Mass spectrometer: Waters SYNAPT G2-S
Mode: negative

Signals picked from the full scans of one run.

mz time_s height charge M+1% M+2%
410.314 759 2.7e2 - - -
386.934 759 2.5e2 - - -
251.130 759 2.4e2 - - -
237.114 759 2.3e2 - - -
453.927 759 1.5e2 - - -
121.030 764 1.7e3 1 12 -
473.183 764 9.1e2 - - -
710.753 764 4.6e2 - - -
139.003 764 2.9e2 - - -
225.113 764 2.8e2 - - -
357.163 764 2.6e2 - - -
680.848 764 2.3e2 - - -
485.280 768 7.1e2 - - -
738.755 768 5.5e2 - - -
328.129 768 4.7e2 - - -
153.019 768 4.5e2 - - -
586.805 768 3.8e2 - - -
206.989 768 3.8e2 - - -
149.025 768 3.5e2 - - -
350.900 768 3.3e2 - - -
234.976 768 3.3e2 - - -
333.018 768 2.4e2 - - -
807.622 768 2.0e2 - - -
135.047 768 1.9e2 - - -
296.962 768 1.6e2 - - -
574.778 768 1.5e2 - - -
196.025 772 6.9e2 - - -
322.894 772 6.0e2 - - -
253.050 772 4.4e2 - - -
764.773 772 2.6e2 - - -
246.036 772 2.4e2 - - -
274.977 772 2.2e2 - - -
199.062 772 1.9e2 - - -
288.993 772 1.8e2 - - -
128.960 776 6.9e2 - - -
642.765 776 4.4e2 - - -
181.002 776 3.2e2 - - -
820.724 776 3.0e2 - - -
234.971 776 2.0e2 - - -
282.908 776 2.0e2 - - -
